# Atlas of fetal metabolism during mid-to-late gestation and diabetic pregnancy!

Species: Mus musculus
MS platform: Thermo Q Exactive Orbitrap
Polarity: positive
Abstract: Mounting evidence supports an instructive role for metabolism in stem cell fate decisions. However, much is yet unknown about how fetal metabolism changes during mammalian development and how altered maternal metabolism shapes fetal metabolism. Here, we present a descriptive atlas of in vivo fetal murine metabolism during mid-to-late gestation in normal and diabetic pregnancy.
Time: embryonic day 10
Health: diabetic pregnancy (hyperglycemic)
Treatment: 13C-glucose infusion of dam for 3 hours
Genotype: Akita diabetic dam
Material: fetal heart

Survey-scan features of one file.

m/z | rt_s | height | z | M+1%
262.0267 | 539 | 4.0e4 | - | -
204.1346 | 539 | 3.9e4 | - | -
246.0491 | 539 | 3.7e4 | - | -
220.9997 | 539 | 3.1e4 | - | -
494.1334 | 539 | 3.0e4 | - | -
205.0226 | 539 | 2.7e4 | - | -
382.2005 | 539 | 2.6e4 | - | -
488.0032 | 539 | 2.6e4 | - | -
231.0267 | 539 | 2.5e4 | - | -
541.1640 | 539 | 2.4e4 | - | -
362.0189 | 539 | 2.1e4 | - | -
143.0237 | 539 | 1.8e4 | - | -
290.0846 | 539 | 1.7e4 | - | -
490.0734 | 539 | 1.7e4 | - | -
199.1695 | 539 | 1.4e4 | - | -
245.0150 | 539 | 1.2e4 | - | -
321.0016 | 539 | 1.2e4 | - | -
117.0703 | 539 | 1.1e4 | - | -
137.0460 | 539 | 1.0e4 | - | -
276.1555 | 542 | 1.7e5 | 1 | 12
185.9905 | 542 | 8.8e4 | - | -
268.1028 | 542 | 7.1e4 | - | -
205.0351 | 542 | 7.0e4 | - | -
327.0091 | 542 | 6.9e4 | - | -
179.9824 | 542 | 4.8e4 | - | -
131.1181 | 542 | 3.8e4 | - | -
221.0771 | 542 | 3.8e4 | - | -
375.0962 | 542 | 3.7e4 | - | -
241.9858 | 542 | 3.4e4 | - | -
319.1611 | 542 | 3.4e4 | - | -
193.0950 | 542 | 3.1e4 | - | -
141.9808 | 542 | 2.9e4 | - | -
262.1507 | 542 | 2.4e4 | - | -
261.1211 | 542 | 1.9e4 | - | -
120.9665 | 542 | 1.9e4 | - | -
209.0690 | 542 | 1.9e4 | - | -
312.1317 | 542 | 1.7e4 | - | -
201.9645 | 542 | 1.7e4 | - | -
156.1021 | 542 | 1.3e4 | - | -
139.0504 | 542 | 8.8e3 | - | -
128.1073 | 542 | 8.6e3 | - | -
244.0793 | 545 | 6.9e4 | - | -
212.0628 | 545 | 6.3e4 | - | -
295.1500 | 545 | 4.2e4 | - | -
160.1082 | 545 | 3.8e4 | - | -
190.1188 | 545 | 3.1e4 | - | -
248.0530 | 545 | 2.4e4 | - | -
372.0458 | 545 | 2.2e4 | - | -
156.1006 | 545 | 2.1e4 | - | -
304.1615 | 545 | 2.1e4 | - | -
219.0269 | 545 | 2.0e4 | - | -
392.1119 | 545 | 1.5e4 | - | -
218.1248 | 545 | 1.5e4 | - | -
245.0899 | 545 | 1.0e4 | - | -
522.2030 | 545 | 9.9e3 | - | -
184.0244 | 549 | 1.2e5 | 1 | 8
324.0591 | 549 | 1.1e5 | 1 | 11
335.0737 | 549 | 6.8e4 | - | -
212.1315 | 549 | 6.3e4 | - | -
283.9672 | 549 | 4.2e4 | - | -
104.1356 | 549 | 3.5e4 | - | -
104.0784 | 549 | 3.4e4 | - | -
321.9520 | 549 | 2.8e4 | - | -
465.0784 | 549 | 2.4e4 | - | -
346.0407 | 549 | 2.2e4 | - | -
248.0876 | 549 | 1.9e4 | - | -
282.1007 | 549 | 1.8e4 | - | -
200.0192 | 549 | 1.4e4 | - | -
95.0610 | 549 | 8.2e3 | - | -
284.1340 | 549 | 7.1e3 | - | -
99.0559 | 549 | 6.8e3 | - | -
338.0859 | 552 | 2.0e5 | 1 | 12
212.1058 | 552 | 5.1e4 | - | -
299.9700 | 552 | 4.8e4 | - | -
261.9852 | 552 | 3.4e4 | - | -
402.0562 | 552 | 3.4e4 | - | -
410.1228 | 552 | 3.3e4 | - | -
401.9184 | 552 | 2.6e4 | - | -
457.9259 | 552 | 2.5e4 | - | -
304.0792 | 552 | 1.9e4 | - | -
381.9439 | 552 | 1.9e4 | - | -
499.8958 | 552 | 1.7e4 | - | -
253.0085 | 552 | 1.5e4 | - | -
104.0928 | 552 | 1.3e4 | - | -
357.0557 | 552 | 1.1e4 | - | -
104.0955 | 555 | 7.9e4 | - | -
198.0974 | 555 | 7.7e4 | - | -
104.0797 | 555 | 5.8e4 | - | -
366.0810 | 555 | 5.6e4 | - | -
104.1111 | 555 | 4.9e4 | - | -
104.1104 | 555 | 3.5e4 | - | -
174.0399 | 555 | 3.3e4 | - | -
389.1318 | 555 | 3.0e4 | - | -
104.1218 | 555 | 3.0e4 | - | -
379.9360 | 555 | 2.9e4 | - | -
105.1046 | 555 | 2.6e4 | - | -
246.0367 | 555 | 2.4e4 | - | -
173.9858 | 555 | 1.9e4 | - | -
104.1122 | 555 | 1.8e4 | - | -
281.0737 | 555 | 1.7e4 | - | -
148.0969 | 555 | 1.5e4 | - | -
260.0532 | 555 | 1.1e4 | - | -
288.2533 | 555 | 8.2e3 | - | -
304.0321 | 555 | 8.2e3 | - | -
298.2742 | 555 | 7.0e3 | - | -
392.2877 | 555 | 6.5e3 | - | -
118.0503 | 555 | 5.7e3 | - | -
243.0265 | 559 | 8.0e4 | 1 | 22
278.0636 | 559 | 7.1e4 | - | -
104.1190 | 559 | 6.5e4 | - | -
256.9278 | 559 | 5.4e4 | - | -
414.8843 | 559 | 5.0e4 | 1 | 14
336.8941 | 559 | 3.9e4 | - | -
353.9208 | 559 | 2.9e4 | - | -
373.9115 | 559 | 2.3e4 | - | -
438.8421 | 559 | 1.8e4 | - | -
104.1014 | 559 | 1.7e4 | - | -
528.8389 | 559 | 1.7e4 | - | -
249.0464 | 559 | 1.7e4 | - | -
143.1180 | 559 | 1.6e4 | - | -
273.9543 | 559 | 1.4e4 | - | -
280.0706 | 559 | 1.3e4 | - | -
109.0289 | 559 | 1.0e4 | - | -
198.0761 | 559 | 9.6e3 | - | -
104.1156 | 559 | 9.2e3 | - | -
146.1177 | 559 | 7.2e3 | - | -
111.0921 | 559 | 6.5e3 | - | -
151.0868 | 559 | 6.2e3 | - | -
283.0190 | 562 | 8.0e4 | - | -
171.0055 | 562 | 6.2e4 | - | -
278.9098 | 562 | 4.9e4 | - | -
205.0822 | 562 | 4.6e4 | - | -
358.8759 | 562 | 4.4e4 | - | -
430.8618 | 562 | 2.9e4 | - | -
469.0500 | 562 | 2.6e4 | - | -
436.8660 | 562 | 2.5e4 | - | -
188.0320 | 562 | 2.1e4 | - | -
289.0389 | 562 | 1.8e4 | - | -
284.0837 | 562 | 1.5e4 | - | -
285.0255 | 562 | 1.4e4 | - | -
436.8791 | 562 | 1.4e4 | - | -
171.0402 | 562 | 1.0e4 | - | -
554.8169 | 562 | 8.9e3 | - | -
261.0371 | 566 | 1.2e5 | 1 | 24
240.9251 | 566 | 6.9e4 | - | -
176.9617 | 566 | 6.0e4 | - | -
184.0356 | 566 | 4.4e4 | - | -
338.9017 | 566 | 3.1e4 | - | -
264.0473 | 566 | 3.0e4 | - | -
267.0570 | 566 | 2.9e4 | - | -
332.0538 | 566 | 2.8e4 | - | -
205.1549 | 566 | 2.8e4 | - | -
357.9339 | 566 | 2.6e4 | - | -
478.8353 | 566 | 2.1e4 | - | -
380.1124 | 566 | 1.8e4 | - | -
192.9876 | 566 | 1.7e4 | - | -
174.0156 | 566 | 1.4e4 | - | -
275.9347 | 566 | 1.3e4 | - | -
379.9161 | 566 | 1.3e4 | - | -
256.8990 | 566 | 1.2e4 | - | -
192.9663 | 566 | 1.2e4 | - | -
360.8835 | 566 | 7.3e3 | - | -
418.8429 | 566 | 7.3e3 | - | -
300.9837 | 569 | 3.0e4 | - | -
404.1123 | 569 | 2.9e4 | - | -
193.9884 | 569 | 2.1e4 | - | -
343.1922 | 569 | 2.1e4 | - | -
380.8579 | 569 | 1.9e4 | - | -
209.9931 | 569 | 1.7e4 | - | -
265.1120 | 569 | 1.4e4 | - | -
452.8430 | 569 | 1.2e4 | - | -
254.9391 | 569 | 1.0e4 | - | -
452.0130 | 569 | 7.3e3 | - | -
191.0665 | 572 | 1.8e5 | 1 | 12
337.1718 | 572 | 6.8e4 | 1 | 31
408.1072 | 572 | 6.1e4 | 1 | 22
273.0370 | 572 | 4.9e4 | 1 | 23
291.0476 | 572 | 3.4e4 | - | -
213.0482 | 572 | 2.7e4 | - | -
313.0295 | 572 | 2.6e4 | - | -
316.9612 | 572 | 2.1e4 | - | -
308.0742 | 572 | 1.5e4 | - | -
411.1173 | 572 | 1.2e4 | - | -
315.1859 | 572 | 1.0e4 | - | -
340.1818 | 572 | 8.1e3 | - | -
184.1812 | 572 | 7.0e3 | - | -
259.9571 | 572 | 5.9e3 | - | -
212.1776 | 576 | 4.8e4 | - | -
213.0945 | 576 | 3.5e4 | - | -
231.0112 | 576 | 3.4e4 | - | -
189.1348 | 576 | 2.8e4 | - | -
665.0395 | 576 | 2.5e4 | 1 | 42
212.1099 | 576 | 2.1e4 | - | -
316.0330 | 576 | 1.8e4 | - | -
416.1124 | 576 | 1.7e4 | - | -
687.0223 | 576 | 1.4e4 | - | -
278.0192 | 576 | 1.3e4 | - | -
379.1010 | 576 | 8.3e3 | - | -
173.0811 | 576 | 6.7e3 | - | -
213.1236 | 576 | 6.5e3 | - | -
405.0095 | 579 | 1.9e5 | 1 | 17
175.1444 | 579 | 1.8e5 | 1 | 9
291.1300 | 579 | 1.6e5 | 1 | 21
422.0361 | 579 | 1.3e5 | 1 | 22
586.0957 | 579 | 1.0e5 | - | -
587.0992 | 579 | 1.0e5 | 1 | 46
590.1093 | 579 | 9.2e4 | 1 | 25
589.0449 | 579 | 7.2e4 | 1 | 46
273.1480 | 579 | 7.2e4 | - | -
186.0164 | 579 | 5.8e4 | - | -
212.1309 | 579 | 5.1e4 | - | -
226.0559 | 579 | 4.3e4 | - | -
589.1058 | 579 | 4.2e4 | - | -
212.0537 | 579 | 2.9e4 | - | -
333.0593 | 579 | 2.8e4 | - | -
592.0549 | 579 | 2.7e4 | - | -
591.0515 | 579 | 2.4e4 | - | -
595.0648 | 579 | 2.2e4 | - | -
376.0910 | 579 | 2.1e4 | - | -
502.9867 | 579 | 2.0e4 | - | -
207.9986 | 579 | 1.5e4 | - | -
611.0260 | 579 | 1.5e4 | - | -
300.1918 | 579 | 1.4e4 | - | -
212.1121 | 579 | 1.4e4 | - | -
408.0194 | 579 | 1.3e4 | - | -
246.9853 | 579 | 1.2e4 | - | -
205.1186 | 579 | 1.1e4 | - | -
420.1072 | 579 | 1.1e4 | - | -
567.0622 | 579 | 1.0e4 | - | -
605.0149 | 579 | 8.0e3 | - | -
206.1027 | 579 | 7.1e3 | - | -
226.1076 | 579 | 6.6e3 | - | -
217.1799 | 579 | 6.4e3 | - | -
277.9677 | 579 | 5.2e3 | - | -
117.1027 | 583 | 3.7e4 | - | -
366.0966 | 583 | 2.8e4 | - | -
725.9259 | 583 | 2.0e4 | - | -
252.9932 | 583 | 1.7e4 | - | -
605.9805 | 583 | 1.6e4 | - | -
426.9914 | 583 | 1.3e4 | - | -
747.9095 | 583 | 1.0e4 | - | -
177.9577 | 583 | 9.5e3 | - | -
425.0460 | 583 | 9.3e3 | - | -
198.1127 | 583 | 9.2e3 | - | -
198.1238 | 583 | 7.9e3 | - | -
384.2210 | 583 | 5.5e3 | - | -
364.0653 | 586 | 2.0e5 | 1 | 17
570.9994 | 586 | 1.1e5 | 1 | 30
529.9854 | 586 | 7.2e4 | 1 | 12
100.1127 | 586 | 6.3e4 | - | -
529.9708 | 586 | 4.4e4 | 1 | 31
627.9488 | 586 | 3.8e4 | 1 | 28
386.0472 | 586 | 3.5e4 | - | -
242.6420 | 586 | 3.2e4 | - | -
525.0300 | 586 | 2.8e4 | - | -
538.0837 | 586 | 2.6e4 | - | -
546.9992 | 586 | 1.6e4 | - | -
586.9765 | 586 | 1.6e4 | - | -
367.0754 | 586 | 1.5e4 | - | -
303.0475 | 586 | 1.4e4 | - | -
341.0956 | 586 | 1.4e4 | - | -
152.0566 | 586 | 1.3e4 | - | -
649.9312 | 586 | 1.2e4 | - | -
289.1144 | 586 | 1.1e4 | - | -
250.1289 | 586 | 8.7e3 | - | -
567.9699 | 586 | 8.6e3 | - | -
643.9271 | 586 | 7.7e3 | - | -
280.9354 | 586 | 7.3e3 | - | -
333.0865 | 586 | 7.0e3 | - | -
208.0357 | 586 | 6.1e3 | - | -
178.0542 | 589 | 1.1e5 | - | -
134.0450 | 589 | 1.1e5 | - | -
319.1137 | 589 | 6.5e4 | - | -
222.1086 | 589 | 6.3e4 | - | -
183.0403 | 589 | 4.8e4 | - | -
179.0576 | 589 | 4.4e4 | - | -
427.0953 | 589 | 3.0e4 | - | -
135.0484 | 589 | 2.6e4 | - | -
280.1141 | 589 | 2.3e4 | - | -
223.1119 | 589 | 2.1e4 | - | -
364.1714 | 589 | 2.0e4 | - | -
212.0753 | 589 | 1.9e4 | - | -
134.1178 | 589 | 1.8e4 | - | -
551.9518 | 589 | 1.7e4 | - | -
221.1494 | 589 | 1.6e4 | - | -
321.0580 | 589 | 1.3e4 | - | -
136.0517 | 589 | 1.3e4 | - | -
201.0398 | 589 | 1.3e4 | - | -
214.9711 | 589 | 1.1e4 | - | -
115.1234 | 589 | 1.0e4 | - | -
259.1490 | 589 | 8.5e3 | - | -
545.9568 | 589 | 8.4e3 | - | -
215.1028 | 589 | 7.4e3 | - | -
111.0922 | 589 | 6.7e3 | - | -
167.1069 | 589 | 5.6e3 | - | -
199.0327 | 593 | 8.0e4 | - | -
744.0831 | 593 | 3.7e4 | - | -
200.0360 | 593 | 3.0e4 | - | -
215.0067 | 593 | 1.4e4 | - | -
212.2123 | 593 | 1.0e4 | - | -
236.9950 | 593 | 8.9e3 | - | -
283.0190 | 596 | 1.5e5 | 1 | 24
261.0371 | 596 | 1.4e5 | 1 | 23
225.0160 | 596 | 7.7e4 | 1 | 24
243.0266 | 596 | 5.8e4 | - | -
375.1147 | 596 | 5.6e4 | - | -
284.0837 | 596 | 5.5e4 | - | -
281.0737 | 596 | 4.0e4 | 1 | 30
289.0390 | 596 | 3.8e4 | - | -
267.0571 | 596 | 3.0e4 | - | -
286.0290 | 596 | 2.9e4 | - | -
231.0363 | 596 | 1.9e4 | - | -
305.0011 | 596 | 1.6e4 | - | -
249.0466 | 596 | 1.6e4 | - | -
402.9777 | 596 | 1.5e4 | - | -
228.0262 | 596 | 1.4e4 | - | -
298.9930 | 596 | 1.4e4 | - | -
207.0058 | 596 | 1.3e4 | - | -
245.0334 | 596 | 1.2e4 | - | -
494.1070 | 596 | 1.2e4 | - | -
246.0368 | 596 | 1.2e4 | - | -
127.0393 | 596 | 1.0e4 | - | -
276.1555 | 600 | 1.1e5 | 1 | 12
304.1616 | 600 | 1.0e5 | - | -
350.1558 | 600 | 7.0e4 | - | -
277.1030 | 600 | 4.2e4 | - | -
211.0353 | 600 | 4.1e4 | - | -
290.1459 | 600 | 3.3e4 | - | -
243.0743 | 600 | 2.6e4 | - | -
212.1744 | 600 | 2.4e4 | - | -
157.0246 | 600 | 2.0e4 | - | -
204.1477 | 600 | 1.9e4 | - | -
212.1182 | 600 | 1.6e4 | - | -
173.1287 | 600 | 1.5e4 | - | -
373.0508 | 600 | 7.6e3 | - | -
405.1993 | 600 | 7.5e3 | - | -
265.0563 | 600 | 6.6e3 | - | -
167.1545 | 600 | 5.9e3 | - | -
285.2001 | 600 | 5.7e3 | - | -
327.0799 | 603 | 1.3e5 | 1 | 12
343.0540 | 603 | 3.2e4 | - | -
408.1613 | 603 | 2.7e4 | - | -
210.0399 | 603 | 2.1e4 | - | -
260.0108 | 603 | 1.9e4 | - | -
351.0687 | 603 | 1.9e4 | - | -
328.9950 | 603 | 1.7e4 | - | -
187.0005 | 603 | 1.5e4 | - | -
297.9166 | 603 | 1.5e4 | - | -
538.1679 | 603 | 1.2e4 | - | -
221.0176 | 603 | 1.0e4 | - | -
183.9750 | 603 | 9.1e3 | - | -
156.9905 | 603 | 8.4e3 | - | -
143.0487 | 603 | 5.4e3 | - | -
142.9483 | 607 | 1.5e5 | - | -
203.0069 | 607 | 6.4e4 | 1 | 13
218.9843 | 607 | 6.1e4 | - | -
262.9071 | 607 | 2.3e4 | - | -
300.8917 | 607 | 1.8e4 | - | -
404.0254 | 607 | 1.7e4 | - | -
242.9994 | 607 | 1.7e4 | - | -
262.1391 | 607 | 1.3e4 | - | -
144.9276 | 607 | 1.1e4 | - | -
302.9171 | 607 | 7.1e3 | - | -
195.9686 | 607 | 6.3e3 | - | -
99.0559 | 607 | 5.8e3 | - | -
319.8985 | 607 | 5.7e3 | - | -
291.0824 | 610 | 1.2e5 | 1 | 11
313.0643 | 610 | 6.7e4 | - | -
290.0983 | 610 | 6.5e4 | 1 | 12
164.9302 | 610 | 3.9e4 | - | -
217.9503 | 610 | 3.8e4 | - | -
220.9254 | 610 | 3.4e4 | - | -
336.1402 | 610 | 2.6e4 | - | -
308.1088 | 610 | 2.5e4 | - | -
158.9222 | 610 | 2.3e4 | - | -
201.9730 | 610 | 2.2e4 | - | -
128.9538 | 610 | 2.1e4 | - | -
122.0067 | 610 | 1.7e4 | - | -
223.9546 | 610 | 1.4e4 | - | -
239.9325 | 610 | 1.4e4 | - | -
162.9293 | 610 | 1.1e4 | - | -
410.0314 | 610 | 1.0e4 | - | -
180.9042 | 610 | 1.0e4 | - | -
312.0799 | 610 | 9.3e3 | - | -
203.9560 | 610 | 9.0e3 | - | -
275.0912 | 610 | 8.9e3 | - | -
256.0591 | 610 | 8.7e3 | - | -
96.9579 | 610 | 8.4e3 | - | -
280.9842 | 610 | 7.5e3 | - | -
236.1129 | 610 | 7.4e3 | - | -
222.9211 | 610 | 7.3e3 | - | -
186.9444 | 610 | 7.2e3 | - | -
322.9655 | 610 | 7.1e3 | - | -
303.9210 | 610 | 6.9e3 | - | -
202.9219 | 610 | 6.6e3 | - | -
219.9834 | 610 | 6.5e3 | - | -
103.0872 | 610 | 5.7e3 | - | -
242.9073 | 610 | 5.6e3 | - | -
197.0089 | 610 | 5.6e3 | - | -
340.0809 | 614 | 6.6e4 | - | -
